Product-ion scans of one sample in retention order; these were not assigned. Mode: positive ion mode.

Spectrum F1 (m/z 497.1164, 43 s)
pico 136.063 intens. 100.0; pico 437.151 intens. 19.1; pico 177.036 intens. 16.0; pico 348.070 intens. 14.7; pico 293.098 intens. 10.4; pico 261.128 intens. 7.1; pico 184.096 intens. 6.5; pico 137.064 intens. 5.6; pico 130.051 intens. 5.1; pico 428.036 intens. 4.8; pico 335.088 intens. 4.7; pico 334.126 intens. 4.7; pico 159.061 intens. 4.5; pico 438.152 intens. 4.3

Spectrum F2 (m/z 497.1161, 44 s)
pico 136.063 intens. 100.0; pico 437.152 intens. 15.0; pico 348.070 intens. 12.6; pico 177.034 intens. 12.1; pico 428.037 intens. 7.9; pico 137.065 intens. 7.9; pico 130.050 intens. 7.8; pico 261.128 intens. 7.6; pico 293.099 intens. 6.1; pico 231.044 intens. 6.1; pico 184.097 intens. 5.2; pico 159.059 intens. 5.0

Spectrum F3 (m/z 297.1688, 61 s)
pico 136.063 intens. 100.0; pico 120.083 intens. 28.4; pico 137.064 intens. 17.8; pico 130.087 intens. 6.1; pico 147.119 intens. 6.0; pico 129.105 intens. 5.0

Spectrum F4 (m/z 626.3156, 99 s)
pico 623.033 intens. 100.0; pico 624.033 intens. 27.9; pico 541.010 intens. 10.7; pico 622.027 intens. 4.4

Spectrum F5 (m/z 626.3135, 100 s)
pico 623.032 intens. 100.0; pico 624.033 intens. 26.1; pico 541.008 intens. 10.0; pico 622.032 intens. 4.4

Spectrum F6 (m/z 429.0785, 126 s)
pico 130.052 intens. 100.0; pico 191.048 intens. 26.5; pico 172.061 intens. 24.9; pico 375.067 intens. 24.6; pico 261.034 intens. 12.8; pico 88.025 intens. 12.4; pico 307.079 intens. 9.8; pico 131.055 intens. 8.3; pico 174.024 intens. 8.3; pico 199.042 intens. 7.9; pico 327.041 intens. 7.0; pico 357.057 intens. 7.0; pico 259.069 intens. 6.4; pico 201.056 intens. 5.9

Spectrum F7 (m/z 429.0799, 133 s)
pico 130.051 intens. 100.0; pico 191.049 intens. 29.9; pico 375.064 intens. 21.0; pico 172.060 intens. 17.0; pico 261.034 intens. 13.4; pico 88.024 intens. 12.1; pico 201.055 intens. 9.1; pico 327.047 intens. 9.0; pico 267.043 intens. 8.8; pico 194.042 intens. 8.8; pico 259.074 intens. 8.6; pico 390.077 intens. 8.0; pico 307.083 intens. 7.0; pico 84.047 intens. 6.9

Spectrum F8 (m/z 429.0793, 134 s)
pico 130.051 intens. 100.0; pico 191.050 intens. 27.1; pico 375.067 intens. 18.2; pico 88.024 intens. 17.9; pico 172.063 intens. 15.7; pico 261.035 intens. 15.0; pico 267.043 intens. 14.6; pico 131.056 intens. 10.1; pico 201.057 intens. 9.4; pico 259.076 intens. 8.9; pico 307.080 intens. 8.0; pico 174.023 intens. 7.9; pico 194.043 intens. 7.3; pico 142.019 intens. 6.5

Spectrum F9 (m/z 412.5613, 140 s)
pico 136.063 intens. 100.0; pico 397.022 intens. 15.5; pico 335.068 intens. 14.3; pico 130.049 intens. 9.7; pico 359.070 intens. 8.9; pico 136.929 intens. 7.2; pico 137.052 intens. 6.3; pico 341.056 intens. 5.7; pico 191.046 intens. 5.5; pico 317.055 intens. 5.0; pico 336.080 intens. 4.9; pico 359.246 intens. 4.8

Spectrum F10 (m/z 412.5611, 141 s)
pico 136.063 intens. 100.0; pico 397.023 intens. 17.4; pico 335.066 intens. 7.3; pico 359.064 intens. 7.0; pico 379.015 intens. 7.0; pico 130.051 intens. 6.6; pico 154.942 intens. 6.6; pico 137.066 intens. 6.1; pico 317.056 intens. 5.7; pico 136.931 intens. 5.1; pico 299.045 intens. 4.2

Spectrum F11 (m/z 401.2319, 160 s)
pico 129.103 intens. 100.0; pico 84.083 intens. 23.0; pico 102.056 intens. 14.8; pico 201.125 intens. 14.0; pico 230.151 intens. 14.0; pico 86.099 intens. 11.8; pico 261.157 intens. 10.9; pico 130.106 intens. 9.9; pico 242.188 intens. 8.6; pico 133.064 intens. 7.7; pico 245.079 intens. 7.0; pico 227.069 intens. 6.7; pico 84.047 intens. 6.6; pico 212.141 intens. 6.4

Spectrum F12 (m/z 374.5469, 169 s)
pico 243.089 intens. 100.0; pico 172.089 intens. 20.7; pico 130.067 intens. 19.8; pico 129.105 intens. 17.1; pico 216.078 intens. 13.6; pico 170.062 intens. 11.1; pico 84.084 intens. 10.3; pico 147.115 intens. 9.9; pico 169.134 intens. 8.8; pico 130.088 intens. 8.5; pico 198.068 intens. 7.6; pico 159.093 intens. 7.1; pico 169.077 intens. 7.1; pico 200.086 intens. 6.3

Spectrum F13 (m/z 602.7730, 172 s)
pico 129.103 intens. 100.0; pico 270.122 intens. 40.6; pico 110.073 intens. 35.4; pico 371.194 intens. 27.2; pico 602.773 intens. 25.6; pico 357.153 intens. 21.8; pico 353.182 intens. 15.9; pico 84.083 intens. 14.8; pico 225.099 intens. 13.5; pico 136.078 intens. 12.9; pico 130.106 intens. 10.5; pico 428.191 intens. 10.2; pico 546.250 intens. 8.4; pico 242.151 intens. 7.0

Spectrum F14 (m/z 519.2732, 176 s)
pico 475.126 intens. 100.0; pico 304.073 intens. 47.4; pico 476.131 intens. 25.9; pico 130.053 intens. 21.5; pico 189.033 intens. 20.0; pico 338.098 intens. 19.2; pico 292.062 intens. 13.1; pico 297.050 intens. 12.8; pico 201.065 intens. 11.3; pico 194.044 intens. 10.7; pico 315.063 intens. 10.2; pico 305.078 intens. 10.1; pico 387.116 intens. 9.8; pico 282.091 intens. 9.2

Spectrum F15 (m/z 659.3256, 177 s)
pico 230.115 intens. 100.0; pico 459.183 intens. 12.7; pico 231.115 intens. 12.6; pico 213.089 intens. 9.3; pico 388.147 intens. 8.4; pico 259.105 intens. 7.3; pico 136.076 intens. 6.8; pico 70.069 intens. 6.4; pico 398.203 intens. 5.8; pico 199.071 intens. 5.6; pico 129.103 intens. 5.4; pico 133.061 intens. 5.2; pico 256.094 intens. 4.7

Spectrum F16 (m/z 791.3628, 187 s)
pico 772.408 intens. 100.0; pico 136.077 intens. 69.7; pico 562.274 intens. 61.3; pico 263.089 intens. 51.8; pico 773.413 intens. 51.8; pico 448.233 intens. 48.8; pico 561.315 intens. 41.3; pico 351.179 intens. 38.4; pico 349.162 intens. 37.8; pico 148.063 intens. 33.4; pico 245.078 intens. 32.1; pico 256.131 intens. 32.0; pico 391.199 intens. 31.2; pico 237.135 intens. 29.1

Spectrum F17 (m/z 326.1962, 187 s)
pico 227.114 intens. 100.0; pico 136.077 intens. 69.0; pico 244.141 intens. 34.0; pico 209.103 intens. 20.1; pico 86.100 intens. 13.6; pico 185.099 intens. 12.9; pico 115.088 intens. 9.7; pico 119.051 intens. 9.5; pico 228.118 intens. 9.0; pico 112.090 intens. 8.3; pico 132.102 intens. 7.3; pico 91.057 intens. 6.5; pico 138.067 intens. 6.2; pico 137.080 intens. 4.6

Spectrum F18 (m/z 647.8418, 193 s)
pico 647.840 intens. 100.0; pico 316.165 intens. 31.3; pico 533.273 intens. 30.1; pico 245.130 intens. 26.1; pico 200.105 intens. 21.6; pico 211.144 intens. 21.5; pico 217.134 intens. 20.9; pico 519.784 intens. 20.0; pico 444.223 intens. 18.7; pico 429.252 intens. 17.7; pico 358.209 intens. 16.1; pico 289.154 intens. 12.8; pico 218.115 intens. 12.5; pico 520.287 intens. 10.8

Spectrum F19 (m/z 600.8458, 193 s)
pico 129.103 intens. 100.0; pico 86.099 intens. 69.7; pico 216.135 intens. 34.5; pico 189.124 intens. 30.2; pico 492.792 intens. 30.0; pico 226.156 intens. 29.8; pico 506.785 intens. 21.3; pico 555.315 intens. 21.3; pico 133.061 intens. 16.9; pico 493.292 intens. 16.9; pico 450.249 intens. 16.8; pico 227.106 intens. 16.6; pico 436.249 intens. 16.2; pico 110.071 intens. 15.8

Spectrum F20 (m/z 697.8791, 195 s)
pico 300.194 intens. 100.0; pico 183.151 intens. 67.3; pico 697.879 intens. 47.1; pico 211.146 intens. 43.8; pico 554.328 intens. 41.7; pico 226.157 intens. 30.9; pico 441.200 intens. 27.2; pico 203.141 intens. 23.5; pico 548.284 intens. 22.3; pico 129.103 intens. 18.1; pico 227.106 intens. 18.0; pico 325.227 intens. 17.8; pico 301.194 intens. 17.3; pico 230.114 intens. 16.8

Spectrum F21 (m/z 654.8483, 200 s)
pico 654.848 intens. 100.0; pico 526.799 intens. 15.2; pico 142.087 intens. 11.6; pico 257.114 intens. 11.4; pico 527.301 intens. 10.7; pico 114.093 intens. 10.7; pico 136.076 intens. 4.1; pico 344.144 intens. 3.7; pico 159.114 intens. 3.7; pico 326.135 intens. 3.6; pico 129.102 intens. 3.6; pico 510.770 intens. 3.1; pico 527.793 intens. 3.1; pico 72.084 intens. 2.8

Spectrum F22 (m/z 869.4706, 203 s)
pico 869.471 intens. 100.0; pico 470.225 intens. 36.4; pico 156.078 intens. 25.7; pico 371.156 intens. 23.6; pico 488.235 intens. 22.8; pico 269.160 intens. 19.4; pico 601.320 intens. 16.9; pico 353.147 intens. 16.1; pico 382.247 intens. 13.1; pico 302.135 intens. 10.4; pico 389.163 intens. 10.0; pico 471.231 intens. 7.8; pico 372.161 intens. 7.2; pico 489.239 intens. 6.1

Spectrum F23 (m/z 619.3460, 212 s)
pico 540.007 intens. 100.0; pico 558.017 intens. 37.6; pico 477.990 intens. 35.3; pico 393.971 intens. 22.8; pico 475.992 intens. 20.7; pico 455.988 intens. 19.3; pico 415.972 intens. 13.8; pico 413.977 intens. 12.5; pico 331.952 intens. 10.6; pico 332.162 intens. 9.9; pico 351.961 intens. 8.0; pico 541.009 intens. 7.8; pico 619.344 intens. 6.3; pico 457.985 intens. 6.2

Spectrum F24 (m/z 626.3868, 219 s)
pico 623.031 intens. 100.0; pico 624.033 intens. 25.1; pico 541.011 intens. 11.2; pico 622.030 intens. 4.8; pico 325.190 intens. 4.4

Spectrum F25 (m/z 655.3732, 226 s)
pico 640.890 intens. 100.0; pico 169.097 intens. 87.1; pico 641.391 intens. 87.0; pico 579.329 intens. 85.2; pico 456.211 intens. 61.7; pico 141.103 intens. 61.5; pico 240.135 intens. 59.7; pico 579.665 intens. 57.7; pico 579.995 intens. 45.0; pico 70.068 intens. 34.5; pico 228.137 intens. 29.1; pico 641.889 intens. 27.3; pico 129.103 intens. 27.0; pico 438.197 intens. 26.8

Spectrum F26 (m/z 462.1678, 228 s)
pico 462.169 intens. 100.0; pico 444.156 intens. 14.0; pico 315.113 intens. 10.2; pico 129.103 intens. 9.5; pico 445.154 intens. 5.6; pico 120.083 intens. 5.1; pico 84.083 intens. 3.0; pico 289.117 intens. 3.0; pico 292.988 intens. 2.4; pico 203.095 intens. 2.4; pico 86.101 intens. 2.4

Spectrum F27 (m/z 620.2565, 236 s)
pico 540.006 intens. 100.0; pico 477.990 intens. 39.7; pico 558.017 intens. 37.5; pico 475.994 intens. 23.9; pico 393.972 intens. 22.7; pico 455.988 intens. 18.7; pico 415.972 intens. 13.5; pico 413.979 intens. 13.1; pico 331.954 intens. 11.9; pico 541.009 intens. 9.9; pico 351.961 intens. 9.5; pico 457.983 intens. 6.6; pico 289.944 intens. 6.5; pico 353.955 intens. 5.3

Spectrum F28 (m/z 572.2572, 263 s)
pico 572.256 intens. 100.0; pico 516.186 intens. 38.9; pico 534.197 intens. 33.2; pico 554.245 intens. 27.8; pico 462.268 intens. 24.7; pico 570.217 intens. 18.5; pico 552.209 intens. 13.4; pico 517.188 intens. 8.3; pico 133.089 intens. 6.7; pico 337.248 intens. 6.3; pico 535.199 intens. 6.1; pico 177.113 intens. 5.5; pico 555.246 intens. 5.3; pico 553.216 intens. 5.1

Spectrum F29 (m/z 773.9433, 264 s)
pico 462.268 intens. 100.0; pico 463.271 intens. 29.9; pico 480.278 intens. 26.3; pico 337.254 intens. 22.4; pico 498.290 intens. 9.5; pico 464.268 intens. 7.9; pico 481.281 intens. 7.3; pico 338.258 intens. 6.9; pico 319.244 intens. 4.5

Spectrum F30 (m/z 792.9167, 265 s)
pico 462.269 intens. 100.0; pico 463.269 intens. 28.6; pico 337.255 intens. 27.1; pico 500.214 intens. 23.4; pico 554.246 intens. 18.8; pico 480.276 intens. 17.6; pico 538.280 intens. 15.0; pico 159.093 intens. 12.9; pico 498.287 intens. 11.3; pico 518.228 intens. 10.2; pico 501.220 intens. 8.4; pico 464.269 intens. 7.9; pico 481.283 intens. 7.4; pico 539.284 intens. 6.8

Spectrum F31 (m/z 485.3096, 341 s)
pico 485.309 intens. 100.0; pico 483.294 intens. 20.5; pico 482.283 intens. 3.6

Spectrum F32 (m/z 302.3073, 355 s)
pico 302.305 intens. 100.0; pico 284.298 intens. 17.5; pico 106.086 intens. 9.4; pico 88.077 intens. 5.3

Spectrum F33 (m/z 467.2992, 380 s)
pico 467.301 intens. 100.0; pico 465.283 intens. 38.2; pico 419.182 intens. 7.9; pico 328.182 intens. 5.0

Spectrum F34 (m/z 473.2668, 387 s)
pico 433.233 intens. 100.0; pico 313.276 intens. 48.7; pico 449.198 intens. 23.7; pico 467.212 intens. 20.4; pico 308.947 intens. 18.2; pico 415.222 intens. 12.8; pico 195.003 intens. 10.8; pico 450.201 intens. 10.1; pico 353.270 intens. 7.9; pico 434.236 intens. 7.7; pico 154.943 intens. 7.0; pico 314.277 intens. 6.9; pico 364.973 intens. 6.5; pico 120.967 intens. 6.3

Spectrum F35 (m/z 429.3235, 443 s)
pico 165.092 intens. 100.0; pico 429.320 intens. 98.2; pico 355.218 intens. 14.1; pico 371.193 intens. 9.5; pico 137.098 intens. 8.9; pico 166.096 intens. 8.0; pico 339.217 intens. 6.8; pico 357.233 intens. 5.1; pico 205.122 intens. 4.9; pico 163.075 intens. 4.6; pico 373.229 intens. 4.5; pico 311.297 intens. 4.5; pico 353.176 intens. 4.2

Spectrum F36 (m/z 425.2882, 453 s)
pico 425.289 intens. 100.0; pico 365.195 intens. 7.0; pico 281.138 intens. 3.7; pico 423.310 intens. 2.9; pico 331.217 intens. 2.2; pico 355.216 intens. 1.8; pico 303.162 intens. 1.7

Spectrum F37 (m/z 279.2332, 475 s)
pico 279.232 intens. 100.0; pico 124.053 intens. 16.6; pico 137.059 intens. 6.7; pico 125.061 intens. 5.3

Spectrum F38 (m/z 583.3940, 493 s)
pico 583.393 intens. 100.0; pico 558.020 intens. 9.8; pico 447.301 intens. 6.0; pico 563.377 intens. 5.4

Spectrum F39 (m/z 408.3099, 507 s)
pico 250.179 intens. 100.0; pico 178.122 intens. 39.6; pico 150.090 intens. 29.6; pico 94.028 intens. 28.0; pico 206.150 intens. 20.5; pico 164.107 intens. 20.0; pico 251.180 intens. 20.0; pico 136.075 intens. 19.0; pico 221.173 intens. 16.4; pico 236.167 intens. 13.9; pico 81.022 intens. 12.2; pico 108.043 intens. 11.9; pico 192.137 intens. 11.7; pico 113.009 intens. 9.5

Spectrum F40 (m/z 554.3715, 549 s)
pico 551.632 intens. 100.0; pico 554.370 intens. 22.5; pico 552.634 intens. 12.8; pico 550.628 intens. 12.0

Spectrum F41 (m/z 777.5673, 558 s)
pico 777.569 intens. 100.0

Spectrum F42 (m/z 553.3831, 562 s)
pico 550.630 intens. 100.0; pico 553.382 intens. 87.6; pico 551.635 intens. 42.5

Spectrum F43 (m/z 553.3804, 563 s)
pico 550.630 intens. 100.0; pico 553.384 intens. 94.2; pico 551.633 intens. 43.5

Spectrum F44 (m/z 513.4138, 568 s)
pico 513.412 intens. 100.0

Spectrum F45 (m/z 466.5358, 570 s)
pico 466.536 intens. 100.0; pico 465.233 intens. 4.8

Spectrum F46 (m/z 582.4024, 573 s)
pico 582.404 intens. 100.0; pico 558.014 intens. 2.0; pico 169.988 intens. 1.6; pico 299.136 intens. 1.5; pico 115.115 intens. 1.2

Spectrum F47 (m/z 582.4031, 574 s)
pico 582.404 intens. 100.0; pico 558.019 intens. 4.4; pico 299.138 intens. 2.7; pico 527.169 intens. 1.5

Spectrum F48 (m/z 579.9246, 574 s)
pico 173.153 intens. 100.0

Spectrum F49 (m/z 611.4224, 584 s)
pico 611.426 intens. 100.0

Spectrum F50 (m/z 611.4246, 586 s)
pico 611.424 intens. 100.0; pico 608.406 intens. 0.9

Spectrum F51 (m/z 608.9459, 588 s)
pico 173.151 intens. 100.0; pico 297.155 intens. 50.3

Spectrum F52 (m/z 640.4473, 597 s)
pico 640.445 intens. 100.0; pico 173.156 intens. 3.5

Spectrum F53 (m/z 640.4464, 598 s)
pico 640.446 intens. 100.0; pico 173.154 intens. 1.8; pico 115.112 intens. 1.0

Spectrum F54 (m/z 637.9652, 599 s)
pico 115.113 intens. 100.0; pico 117.092 intens. 90.8

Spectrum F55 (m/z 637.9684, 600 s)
pico 173.158 intens. 100.0

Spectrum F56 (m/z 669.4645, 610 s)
pico 669.466 intens. 100.0

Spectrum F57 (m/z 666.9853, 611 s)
pico 173.154 intens. 100.0

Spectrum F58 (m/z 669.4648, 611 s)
pico 669.466 intens. 100.0; pico 173.156 intens. 2.7; pico 115.114 intens. 2.0

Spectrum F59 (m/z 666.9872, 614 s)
pico 115.115 intens. 100.0; pico 173.155 intens. 84.6

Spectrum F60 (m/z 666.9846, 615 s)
pico 173.157 intens. 100.0

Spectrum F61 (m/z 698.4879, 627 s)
pico 698.489 intens. 100.0

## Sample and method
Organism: Mus musculus
Acquired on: impact
Preparation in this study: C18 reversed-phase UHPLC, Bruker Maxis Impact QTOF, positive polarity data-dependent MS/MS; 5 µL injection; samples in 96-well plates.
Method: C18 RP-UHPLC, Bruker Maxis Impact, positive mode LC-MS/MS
